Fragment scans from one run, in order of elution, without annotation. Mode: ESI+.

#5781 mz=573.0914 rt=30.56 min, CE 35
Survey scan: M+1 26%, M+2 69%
287.1509 48 | 288.1221 33 | 289.2042 63 | 419.1649 114 | 420.1597 150 | 421.1509 999 | 422.1349 204 | 445.3255 62 | 446.3016 129 | 447.1570 817 | 448.1235 208 | 499.1505 42 | 555.0366 282 | 556.1746 57

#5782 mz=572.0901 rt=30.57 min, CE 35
286.1004 34 | 287.1257 144 | 288.1608 73 | 289.1321 43 | 419.1536 631 | 420.1121 885 | 421.1642 999 | 445.1838 459 | 446.1564 830 | 447.1037 914 | 498.2835 47 | 499.1572 35 | 553.2129 64 | 554.1862 224 | 555.1342 213

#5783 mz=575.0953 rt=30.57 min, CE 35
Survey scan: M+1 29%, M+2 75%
289.1332 61 | 421.1940 112 | 422.3293 185 | 423.1725 951 | 424.2018 221 | 447.2053 40 | 449.0563 999 | 450.2011 211 | 501.0234 37 | 556.2537 34 | 557.2233 218 | 558.1700 52

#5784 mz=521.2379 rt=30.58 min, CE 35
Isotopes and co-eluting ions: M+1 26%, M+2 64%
173.2156 55 | 199.2062 38 | 255.1728 999 | 273.2747 161 | 315.2395 40 | 477.3127 53 | 485.1490 60 | 503.1144 165

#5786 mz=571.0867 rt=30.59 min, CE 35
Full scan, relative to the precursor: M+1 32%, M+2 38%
287.1718 102 | 419.1747 999 | 420.1483 219 | 421.1448 253 | 445.1299 864 | 446.1801 248 | 447.0916 245 | 497.2160 31 | 553.1644 179 | 554.1353 49 | 555.1830 62

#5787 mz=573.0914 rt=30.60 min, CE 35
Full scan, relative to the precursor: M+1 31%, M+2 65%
287.1422 81 | 288.1367 47 | 289.1178 64 | 419.1063 124 | 420.3224 314 | 421.2212 999 | 422.1696 230 | 445.1635 65 | 446.2628 267 | 447.1438 974 | 448.1013 249 | 499.1626 35 | 554.1505 51 | 555.1679 256 | 556.1597 76

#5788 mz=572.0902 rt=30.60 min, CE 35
286.2484 38 | 287.1424 129 | 288.0961 70 | 289.0837 63 | 419.1733 710 | 420.1310 824 | 421.1683 999 | 445.1763 557 | 446.1299 746 | 447.1273 885 | 498.1547 40 | 499.1653 39 | 553.1384 77 | 554.1475 211 | 555.2414 207

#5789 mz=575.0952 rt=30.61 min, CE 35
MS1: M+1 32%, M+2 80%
289.1443 78 | 421.0651 109 | 422.1463 107 | 423.1703 999 | 424.1647 220 | 447.0916 42 | 448.3223 146 | 449.1328 945 | 450.1545 215 | 501.2065 36 | 556.4212 41 | 557.1357 225 | 558.2545 59

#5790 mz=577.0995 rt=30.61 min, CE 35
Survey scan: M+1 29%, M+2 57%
289.2103 54 | 291.1080 59 | 421.1138 30 | 423.1476 88 | 424.1696 144 | 425.1670 999 | 426.1573 229 | 449.3079 59 | 450.1608 96 | 451.1371 972 | 452.1719 225 | 503.1973 36 | 549.2355 32 | 557.2570 31 | 558.2534 54 | 559.1664 237 | 560.2167 64

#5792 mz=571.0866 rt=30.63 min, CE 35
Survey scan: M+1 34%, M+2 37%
287.1508 124 | 419.1304 999 | 420.2181 245 | 421.1607 282 | 445.1147 915 | 446.1520 240 | 447.0972 278 | 497.1931 38 | 553.1004 202 | 554.1666 57 | 555.1838 63

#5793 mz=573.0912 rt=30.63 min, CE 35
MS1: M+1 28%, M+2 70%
287.1061 60 | 288.0871 39 | 289.1633 60 | 395.2064 34 | 419.0788 143 | 420.3735 390 | 421.1831 999 | 422.1628 221 | 445.1136 78 | 446.2764 264 | 447.1862 987 | 448.1201 180 | 499.0637 45 | 554.0143 49 | 555.1682 255 | 556.2480 54

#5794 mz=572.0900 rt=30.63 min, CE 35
287.1317 136 | 288.1417 57 | 289.1705 43 | 419.1650 465 | 420.1732 834 | 421.1408 999 | 445.1285 405 | 446.1632 734 | 447.1077 922 | 498.1475 36 | 499.2278 41 | 553.0892 50 | 554.1071 219 | 555.1994 215

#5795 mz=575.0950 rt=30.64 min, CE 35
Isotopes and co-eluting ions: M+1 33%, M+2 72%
289.2346 81 | 397.1557 36 | 421.2463 127 | 422.3382 216 | 423.1210 999 | 424.2133 218 | 439.1008 109 | 447.0989 63 | 448.3004 182 | 449.1411 913 | 450.1419 205 | 501.1753 35 | 547.2036 42 | 556.4022 60 | 557.2076 227 | 558.1732 52

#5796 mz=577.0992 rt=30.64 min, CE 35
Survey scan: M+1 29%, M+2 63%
289.1372 50 | 291.1827 54 | 399.2735 42 | 421.1224 40 | 423.1682 113 | 424.2535 183 | 425.1768 999 | 426.2100 195 | 439.1509 52 | 449.1424 48 | 450.3189 166 | 451.1295 892 | 452.1563 213 | 503.2228 36 | 549.2386 46 | 558.1749 51 | 559.1336 223 | 560.2006 65

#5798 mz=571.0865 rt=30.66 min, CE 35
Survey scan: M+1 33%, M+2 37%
286.2590 31 | 287.1024 134 | 395.1425 31 | 419.1201 999 | 420.1533 263 | 421.1689 363 | 445.1331 915 | 446.1052 242 | 447.1242 317 | 497.1551 42 | 553.1555 233 | 554.1312 56 | 555.1722 67

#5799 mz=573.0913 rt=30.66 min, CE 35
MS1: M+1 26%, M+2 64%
287.1288 48 | 289.1421 32 | 395.1027 126 | 419.1202 81 | 420.1719 158 | 421.1589 999 | 422.1339 177 | 437.1138 67 | 445.1045 39 | 446.3248 161 | 447.1385 760 | 448.1192 135 | 554.4048 50 | 555.1728 126 | 556.2145 39

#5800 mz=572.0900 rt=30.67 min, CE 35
287.1397 115 | 288.2001 49 | 289.2059 39 | 395.1379 106 | 419.1563 450 | 420.0939 644 | 421.1664 999 | 437.1273 55 | 445.1726 346 | 446.0866 608 | 447.1057 854 | 553.1285 62 | 554.1526 172 | 555.1477 165

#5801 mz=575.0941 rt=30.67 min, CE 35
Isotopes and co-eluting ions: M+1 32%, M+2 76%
289.0841 55 | 395.0841 35 | 396.1984 38 | 397.1396 120 | 421.1652 86 | 422.3282 248 | 423.2111 999 | 424.1422 189 | 437.1193 41 | 439.1161 221 | 447.2067 54 | 448.3369 165 | 449.1375 795 | 450.1237 176 | 501.2675 33 | 556.2468 36 | 557.1561 188 | 558.2625 42

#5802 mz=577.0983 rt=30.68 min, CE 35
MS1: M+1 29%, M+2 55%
289.1505 53 | 291.1805 37 | 399.1999 111 | 422.4183 34 | 423.1887 94 | 424.2666 124 | 425.2110 999 | 426.2113 165 | 439.0980 92 | 441.2169 64 | 449.0441 46 | 450.2406 90 | 451.2202 830 | 452.1325 160 | 549.2227 44 | 558.4187 47 | 559.1859 157 | 560.1862 33

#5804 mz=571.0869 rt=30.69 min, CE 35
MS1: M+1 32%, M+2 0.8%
286.2507 33 | 287.1151 128 | 395.1684 133 | 419.0926 999 | 420.1226 263 | 421.2119 730 | 437.1977 55 | 445.1340 888 | 446.1006 237 | 447.2176 542 | 497.2108 46 | 553.1481 226 | 554.1480 66 | 555.0996 75 | 571.0891 41

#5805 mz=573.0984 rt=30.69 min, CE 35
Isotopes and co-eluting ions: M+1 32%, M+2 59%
395.1391 244 | 396.1971 37 | 419.0739 33 | 420.3151 86 | 421.2348 999 | 422.2143 116 | 437.1494 95 | 446.0997 44 | 447.1428 724 | 448.1626 105 | 555.1046 101

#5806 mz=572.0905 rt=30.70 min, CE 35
287.1091 75 | 395.1556 229 | 419.2132 266 | 420.1750 374 | 421.1557 999 | 437.1240 107 | 445.1088 215 | 446.3027 401 | 447.1759 722 | 537.2090 30 | 553.1797 34 | 554.1558 94 | 555.1857 129

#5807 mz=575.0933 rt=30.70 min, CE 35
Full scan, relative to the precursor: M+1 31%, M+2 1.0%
289.2633 39 | 395.1627 56 | 396.3160 106 | 397.2050 224 | 421.1426 167 | 422.3083 419 | 423.2031 999 | 424.1974 116 | 437.1007 66 | 438.1863 54 | 439.1296 219 | 447.1950 81 | 448.3520 304 | 449.1780 701 | 450.1670 112 | 557.0175 148

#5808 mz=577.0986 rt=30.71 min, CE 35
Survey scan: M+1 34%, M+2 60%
289.2418 38 | 398.2922 33 | 399.1144 183 | 423.1251 98 | 424.2969 169 | 425.1859 999 | 426.1776 157 | 439.0934 121 | 441.2010 72 | 449.1942 40 | 450.4067 115 | 451.1179 769 | 452.1179 128 | 558.4498 46 | 559.1583 90

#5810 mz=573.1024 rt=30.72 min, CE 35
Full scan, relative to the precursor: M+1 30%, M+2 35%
287.1387 83 | 395.1828 298 | 396.2470 69 | 397.1023 72 | 419.1796 301 | 420.3155 155 | 421.1458 999 | 422.2462 265 | 423.1989 283 | 437.0754 115 | 445.1279 314 | 446.1299 138 | 447.1366 671 | 448.1486 159 | 449.2142 198 | 553.0984 74 | 555.2087 64 | 571.1541 549

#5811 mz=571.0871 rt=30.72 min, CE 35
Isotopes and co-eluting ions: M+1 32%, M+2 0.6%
287.1075 107 | 419.1559 999 | 420.1661 218 | 445.0741 857 | 446.1414 212 | 497.1552 37 | 553.0662 191 | 554.1227 55

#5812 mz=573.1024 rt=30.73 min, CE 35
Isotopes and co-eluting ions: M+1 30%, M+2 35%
289.1981 31 | 395.1551 39 | 396.2263 55 | 397.1407 231 | 421.1453 93 | 422.1731 190 | 423.1610 999 | 424.1758 138 | 437.1395 60 | 438.2517 38 | 439.2137 172 | 447.3095 51 | 448.3047 139 | 449.1296 641 | 450.1444 103 | 557.1549 111

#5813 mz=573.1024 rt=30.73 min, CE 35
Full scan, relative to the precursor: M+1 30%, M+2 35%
287.1614 38 | 289.0995 33 | 395.0871 202 | 396.2378 264 | 397.2866 184 | 421.1779 599 | 422.1624 925 | 423.1469 999 | 437.1441 121 | 438.0582 100 | 439.1586 66 | 447.1637 314 | 448.1187 597 | 449.1307 615 | 538.1419 38 | 556.2224 69 | 557.1824 87

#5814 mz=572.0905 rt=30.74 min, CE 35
287.1348 58 | 395.1472 319 | 405.2473 30 | 419.1628 166 | 420.1554 172 | 421.1828 999 | 437.2054 103 | 445.1654 150 | 446.1663 162 | 447.1214 612 | 537.0828 31 | 554.1222 37 | 555.1608 77

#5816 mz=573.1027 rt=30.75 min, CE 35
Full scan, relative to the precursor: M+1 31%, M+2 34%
287.1715 52 | 395.1578 310 | 396.1689 75 | 397.1771 73 | 419.1482 267 | 420.3227 126 | 421.1957 999 | 422.1708 222 | 423.1506 261 | 437.1170 132 | 445.0753 201 | 446.1464 91 | 447.1580 605 | 448.0917 142 | 449.1798 171 | 553.1127 45 | 555.1623 54 | 571.1586 434

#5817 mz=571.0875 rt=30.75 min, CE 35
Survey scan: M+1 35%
287.1085 99 | 419.1782 999 | 420.2191 208 | 445.0747 872 | 446.1618 195 | 497.1290 41 | 553.0853 176 | 554.1386 68

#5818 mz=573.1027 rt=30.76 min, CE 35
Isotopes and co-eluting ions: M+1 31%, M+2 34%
395.1049 42 | 396.2405 71 | 397.1809 282 | 407.1731 35 | 421.2545 94 | 422.3048 243 | 423.1270 999 | 424.1590 157 | 437.1132 58 | 438.2296 33 | 439.1472 132 | 447.2523 55 | 448.2779 164 | 449.1396 674 | 450.2062 106 | 539.1433 35 | 556.6728 37 | 557.2873 87

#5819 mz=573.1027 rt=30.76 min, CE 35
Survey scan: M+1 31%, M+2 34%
287.1349 35 | 288.1705 36 | 395.1296 265 | 396.1575 273 | 397.1707 226 | 407.1906 31 | 421.1803 747 | 422.1263 999 | 423.1426 913 | 437.1419 103 | 438.0733 87 | 439.0725 54 | 447.0796 397 | 448.1193 625 | 449.1214 621 | 556.1701 68 | 557.2369 86

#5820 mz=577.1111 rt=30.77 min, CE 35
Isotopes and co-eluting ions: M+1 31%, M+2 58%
397.2580 32 | 398.1591 45 | 399.1977 269 | 409.2180 31 | 423.2057 96 | 424.2035 183 | 425.2135 999 | 426.1959 139 | 439.1445 85 | 441.2119 43 | 449.1811 47 | 450.1400 112 | 451.1051 693 | 452.1765 102 | 559.1729 94

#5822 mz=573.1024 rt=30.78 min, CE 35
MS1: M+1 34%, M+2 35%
287.1656 70 | 395.1510 298 | 396.2172 80 | 397.0992 66 | 419.1705 217 | 420.2909 139 | 421.1515 999 | 422.1792 263 | 423.1922 278 | 437.1678 90 | 445.0968 174 | 446.2214 94 | 447.1153 636 | 448.1169 145 | 449.1480 148 | 553.2783 39 | 555.1142 53 | 571.1561 362

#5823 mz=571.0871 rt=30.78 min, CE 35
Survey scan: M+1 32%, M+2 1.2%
287.1402 89 | 419.1209 999 | 420.2026 229 | 445.1926 878 | 446.1274 169 | 497.1533 43 | 553.1194 189 | 554.1248 55

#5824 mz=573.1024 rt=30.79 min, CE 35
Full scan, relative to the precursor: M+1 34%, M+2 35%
287.1580 38 | 289.2115 36 | 395.1406 211 | 396.1564 242 | 397.1866 226 | 406.1677 32 | 421.1294 592 | 422.1432 999 | 423.1880 920 | 437.1528 97 | 438.1149 74 | 439.2482 50 | 447.0967 290 | 448.1039 613 | 449.2356 635 | 538.2495 40 | 556.1569 70 | 557.2379 78

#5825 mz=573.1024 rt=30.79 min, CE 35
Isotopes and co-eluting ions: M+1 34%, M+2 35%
395.0688 41 | 396.0836 57 | 397.1609 287 | 398.2079 33 | 407.1758 31 | 421.1257 97 | 422.1489 181 | 423.1705 999 | 424.1910 129 | 437.1643 42 | 439.0978 113 | 447.1425 48 | 448.0928 113 | 449.1093 648 | 450.1674 112 | 557.1367 84

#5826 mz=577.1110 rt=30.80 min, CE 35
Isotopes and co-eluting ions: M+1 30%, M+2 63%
399.1308 246 | 400.1487 34 | 409.1604 30 | 423.2114 61 | 425.1210 999 | 426.2714 154 | 439.1312 51 | 441.2390 33 | 451.1115 634 | 452.1230 98 | 559.0217 113

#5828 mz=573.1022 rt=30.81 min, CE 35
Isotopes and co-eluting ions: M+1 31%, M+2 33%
287.1376 65 | 395.0981 310 | 396.1592 63 | 397.1533 66 | 405.1432 49 | 419.1497 272 | 420.3539 138 | 421.1467 999 | 422.2274 280 | 423.2426 251 | 437.0367 82 | 445.1465 202 | 446.3176 120 | 447.1417 586 | 448.1489 166 | 449.1530 165 | 555.1448 57 | 571.0980 424

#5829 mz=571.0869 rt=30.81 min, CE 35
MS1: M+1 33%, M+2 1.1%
287.0916 101 | 409.3521 31 | 410.2719 59 | 419.1259 999 | 420.1414 224 | 445.1526 799 | 446.1351 184 | 497.1953 40 | 553.1623 171 | 554.0592 57

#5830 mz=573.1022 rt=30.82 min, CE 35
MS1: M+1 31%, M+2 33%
287.1514 54 | 289.2467 39 | 395.1070 215 | 396.1270 284 | 397.1313 221 | 410.2928 45 | 412.3147 54 | 421.2239 746 | 422.2321 999 | 423.1003 940 | 437.1679 75 | 438.1833 74 | 447.0835 399 | 448.1524 652 | 449.2322 645 | 555.1646 41 | 556.1181 82 | 557.1847 87

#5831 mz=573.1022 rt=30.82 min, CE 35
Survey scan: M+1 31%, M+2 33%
289.2140 44 | 395.1752 47 | 396.2703 119 | 397.2119 290 | 411.2095 41 | 412.2210 84 | 421.1172 159 | 422.3209 434 | 423.1907 999 | 424.1680 148 | 437.1648 42 | 439.1276 97 | 447.1447 72 | 448.1732 190 | 449.1194 739 | 450.0845 99 | 539.1046 37 | 557.1476 123

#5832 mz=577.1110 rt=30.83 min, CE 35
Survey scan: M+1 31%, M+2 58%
398.2473 33 | 399.1910 234 | 409.1011 36 | 423.2713 80 | 424.3193 159 | 425.1601 999 | 426.2169 151 | 439.1750 65 | 449.0979 36 | 450.3077 95 | 451.1782 690 | 452.2608 103 | 558.5849 44 | 559.2046 88

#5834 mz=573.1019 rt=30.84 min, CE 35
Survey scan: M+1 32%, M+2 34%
287.0830 56 | 395.1533 265 | 396.2900 71 | 397.2593 60 | 410.2878 82 | 419.1385 313 | 420.3112 123 | 421.1619 999 | 422.1401 246 | 423.1901 229 | 437.2157 66 | 445.1526 233 | 446.3279 132 | 447.1072 577 | 448.1412 144 | 449.1385 174 | 555.1474 53 | 571.1545 449

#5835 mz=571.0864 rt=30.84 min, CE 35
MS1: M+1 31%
287.1448 105 | 393.2356 31 | 409.2422 42 | 410.3259 110 | 419.1400 999 | 420.1102 216 | 445.1196 823 | 446.0703 191 | 497.2778 36 | 553.1176 195 | 554.1281 50

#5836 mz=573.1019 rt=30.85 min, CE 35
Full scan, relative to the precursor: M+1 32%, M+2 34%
289.1308 34 | 395.1697 36 | 396.1377 48 | 397.1495 266 | 407.2141 31 | 411.3532 48 | 412.2926 64 | 421.1356 97 | 422.3038 182 | 423.1617 999 | 424.2823 131 | 439.1366 70 | 448.0859 94 | 449.1047 683 | 450.1641 96 | 557.1570 107

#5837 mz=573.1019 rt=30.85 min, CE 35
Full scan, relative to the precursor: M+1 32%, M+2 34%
287.2071 33 | 395.2656 193 | 396.2496 220 | 397.1569 135 | 410.2464 44 | 411.3209 45 | 412.2838 52 | 421.1165 555 | 422.2441 999 | 423.1794 677 | 437.1109 49 | 438.1437 43 | 447.1290 269 | 448.1263 590 | 449.1481 537 | 555.3464 43 | 556.1833 69 | 557.1310 94

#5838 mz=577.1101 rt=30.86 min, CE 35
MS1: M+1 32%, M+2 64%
399.1201 289 | 423.1862 78 | 424.2734 117 | 425.1586 999 | 426.2293 117 | 439.1338 53 | 449.2035 41 | 450.3347 92 | 451.1495 654 | 452.1649 107 | 559.1684 91

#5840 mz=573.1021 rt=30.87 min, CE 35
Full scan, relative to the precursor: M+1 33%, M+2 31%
287.0536 43 | 395.1272 276 | 396.1319 72 | 397.2246 35 | 410.2941 68 | 419.1517 232 | 420.3337 129 | 421.1620 999 | 422.1343 258 | 423.1923 179 | 445.1361 200 | 446.3400 112 | 447.1412 602 | 448.1396 174 | 449.1467 112 | 553.1711 64 | 555.2159 55 | 571.1290 426

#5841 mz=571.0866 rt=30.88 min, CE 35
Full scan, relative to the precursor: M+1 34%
287.1224 98 | 409.2584 49 | 410.3013 115 | 419.1547 999 | 420.1196 230 | 445.1102 826 | 446.1197 201 | 497.1700 38 | 553.1221 206 | 554.1207 57

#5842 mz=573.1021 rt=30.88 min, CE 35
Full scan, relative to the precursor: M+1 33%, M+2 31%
289.1319 35 | 395.0921 220 | 396.1650 262 | 397.1580 121 | 410.2825 55 | 411.2614 40 | 412.2230 74 | 421.1973 668 | 422.1689 999 | 423.1830 650 | 437.0401 33 | 438.1165 32 | 447.1050 349 | 448.0901 634 | 449.1443 463 | 555.2658 37 | 556.1431 84 | 557.2394 88

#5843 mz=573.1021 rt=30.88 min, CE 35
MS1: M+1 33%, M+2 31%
395.1705 59 | 396.3107 129 | 397.2045 285 | 411.2443 37 | 412.2645 67 | 421.2150 163 | 422.2728 520 | 423.1897 999 | 424.2737 71 | 439.1383 91 | 447.1558 71 | 448.3083 335 | 449.1818 644 | 450.1464 63 | 556.1520 39 | 557.1629 102

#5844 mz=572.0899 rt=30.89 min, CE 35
287.2386 47 | 395.2028 260 | 409.3427 35 | 410.2271 83 | 419.1239 214 | 420.1254 208 | 421.1879 999 | 445.1508 135 | 446.1018 174 | 447.1445 632 | 553.1696 46 | 554.1199 47 | 555.2333 90

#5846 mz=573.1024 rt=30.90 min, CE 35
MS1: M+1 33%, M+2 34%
287.1712 33 | 395.0956 238 | 396.2411 58 | 410.2565 37 | 419.1478 170 | 420.1996 78 | 421.1804 999 | 422.2353 221 | 423.2664 129 | 429.2061 32 | 445.2376 120 | 446.3517 70 | 447.1422 522 | 448.1700 145 | 449.2276 75 | 555.2195 56 | 571.1600 253

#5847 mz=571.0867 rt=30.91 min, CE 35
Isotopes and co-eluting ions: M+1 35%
286.0988 31 | 287.1216 99 | 393.1492 39 | 409.2373 38 | 410.2802 105 | 419.1632 999 | 420.1053 236 | 445.1149 823 | 446.2413 209 | 497.1368 43 | 553.1491 191 | 554.2303 56

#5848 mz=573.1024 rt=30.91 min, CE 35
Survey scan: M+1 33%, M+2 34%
395.1127 321 | 396.1846 208 | 397.1359 57 | 410.3603 32 | 412.3239 32 | 421.1647 999 | 422.2202 902 | 423.2214 314 | 437.0381 39 | 447.1344 537 | 448.0945 557 | 449.1416 276 | 555.1390 43 | 556.1246 79 | 557.1826 54

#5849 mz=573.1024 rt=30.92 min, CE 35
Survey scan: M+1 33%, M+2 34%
395.1927 42 | 396.4556 86 | 397.1666 265 | 412.3158 33 | 421.2036 113 | 422.4040 294 | 423.1603 999 | 424.2650 81 | 439.1301 68 | 447.2130 47 | 448.1802 119 | 449.1462 713 | 450.2578 50 | 557.1757 93

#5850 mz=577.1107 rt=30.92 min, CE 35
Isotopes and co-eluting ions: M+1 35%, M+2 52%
399.0828 270 | 423.1011 66 | 425.1049 999 | 426.1356 76 | 433.1901 32 | 439.1050 35 | 451.0818 602 | 452.1446 58 | 559.1721 62

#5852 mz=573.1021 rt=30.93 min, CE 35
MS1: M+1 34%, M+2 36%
395.1207 255 | 396.1543 55 | 419.1437 136 | 421.1223 999 | 422.1630 232 | 423.1313 93 | 429.1385 32 | 445.1281 98 | 446.1046 41 | 447.1669 557 | 448.1404 159 | 449.0835 71 | 555.1245 44 | 571.1340 236

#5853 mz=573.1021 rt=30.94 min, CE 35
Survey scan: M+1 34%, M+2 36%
395.1694 313 | 396.1321 222 | 397.2316 75 | 421.1487 999 | 422.1415 976 | 423.1679 358 | 430.1942 37 | 447.1350 504 | 448.1017 583 | 449.1232 273 | 555.1400 47 | 556.1995 81 | 557.1993 41

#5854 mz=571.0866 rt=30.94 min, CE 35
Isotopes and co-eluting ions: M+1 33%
287.1392 105 | 393.2109 37 | 410.2605 56 | 419.1462 999 | 420.1299 227 | 445.0795 809 | 446.1001 178 | 497.1851 34 | 553.1462 198 | 554.1949 49

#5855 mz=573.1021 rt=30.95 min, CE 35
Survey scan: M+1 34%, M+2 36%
395.1775 33 | 396.2881 80 | 397.1544 282 | 421.1940 115 | 422.1693 227 | 423.2104 999 | 424.1784 66 | 431.1732 39 | 439.1776 79 | 447.1737 48 | 448.1456 128 | 449.1281 648 | 450.2540 42 | 557.1313 87

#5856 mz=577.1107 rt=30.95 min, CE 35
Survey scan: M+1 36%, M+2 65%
399.1884 258 | 423.1722 60 | 424.3151 94 | 425.1959 999 | 426.2263 81 | 439.1796 36 | 451.0639 697 | 452.1525 64 | 549.1262 34 | 559.1863 83

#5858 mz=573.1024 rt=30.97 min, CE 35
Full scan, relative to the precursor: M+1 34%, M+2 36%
395.1396 270 | 396.1318 56 | 419.0986 156 | 420.3360 98 | 421.2074 999 | 422.1454 235 | 423.1317 106 | 429.1947 37 | 445.1403 127 | 446.4070 79 | 447.1561 581 | 448.1068 154 | 449.2024 82 | 555.1888 58 | 571.1630 262

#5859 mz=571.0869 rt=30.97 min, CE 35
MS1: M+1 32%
287.1198 95 | 393.1577 36 | 410.3635 34 | 419.0843 999 | 420.1642 215 | 445.1371 754 | 446.1562 178 | 497.1943 32 | 553.1125 179 | 554.1235 56

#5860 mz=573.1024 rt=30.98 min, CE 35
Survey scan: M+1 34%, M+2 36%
395.1334 217 | 396.1783 199 | 397.1575 71 | 421.2055 891 | 422.1578 999 | 423.1445 373 | 447.1677 495 | 448.1177 596 | 449.1853 311 | 555.1558 45 | 556.1525 82 | 557.1400 65

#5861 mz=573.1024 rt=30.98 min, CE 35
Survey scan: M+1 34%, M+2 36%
395.2014 52 | 396.1827 93 | 397.1716 305 | 421.1962 165 | 422.3530 494 | 423.1746 999 | 424.1848 66 | 431.1391 33 | 439.2151 65 | 447.1122 80 | 448.0899 238 | 449.1752 662 | 450.1761 49 | 556.1559 30 | 557.1744 99

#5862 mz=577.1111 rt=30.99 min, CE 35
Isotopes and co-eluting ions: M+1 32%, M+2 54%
398.1920 38 | 399.1514 277 | 423.0472 89 | 424.2514 141 | 425.2168 999 | 426.1631 78 | 439.1465 31 | 450.3676 103 | 451.1416 621 | 452.1657 67 | 549.3195 58 | 559.2300 89

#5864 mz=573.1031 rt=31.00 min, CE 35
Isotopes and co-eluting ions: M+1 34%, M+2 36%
271.2912 62 | 287.2505 41 | 395.1176 266 | 396.1765 58 | 419.1287 206 | 420.2876 110 | 421.1826 999 | 422.2263 248 | 423.2783 112 | 445.1130 151 | 446.3666 92 | 447.1487 589 | 448.1259 164 | 449.2186 95 | 553.1318 43 | 554.1518 35 | 555.1286 62 | 571.1494 377

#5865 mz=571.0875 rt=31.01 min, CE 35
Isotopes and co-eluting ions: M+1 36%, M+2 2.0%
287.1281 92 | 393.0815 49 | 419.1206 999 | 420.1516 231 | 445.1450 798 | 446.1161 199 | 553.1868 201 | 554.1540 45

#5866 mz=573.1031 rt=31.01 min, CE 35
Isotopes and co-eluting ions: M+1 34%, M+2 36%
271.2444 49 | 395.1885 64 | 396.2115 111 | 397.1614 275 | 421.1708 205 | 422.2999 551 | 423.1874 999 | 424.1577 70 | 431.1589 33 | 439.1403 66 | 447.2092 99 | 448.1740 262 | 449.1364 719 | 450.0905 62 | 547.1180 41 | 556.2642 38 | 557.1664 97

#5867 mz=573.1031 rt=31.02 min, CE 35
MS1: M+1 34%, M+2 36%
395.0870 284 | 396.2125 161 | 397.2723 38 | 421.1293 999 | 422.1785 645 | 423.1573 290 | 447.1273 606 | 448.2039 405 | 449.1107 211 | 555.1599 59 | 556.1337 53 | 557.2380 45

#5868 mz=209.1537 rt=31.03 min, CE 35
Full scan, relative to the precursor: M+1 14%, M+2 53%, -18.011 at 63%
109.1499 448 | 123.1425 95 | 135.0805 159 | 152.9302 167 | 191.0949 999 | 192.9652 444

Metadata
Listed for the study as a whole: Physcomitrium patens, blank sample
Mass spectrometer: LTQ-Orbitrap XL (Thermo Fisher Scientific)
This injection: strain: Gransden; treatment: 18O treatment; organism: Physcomitrium patens; tissue: gametophore
Data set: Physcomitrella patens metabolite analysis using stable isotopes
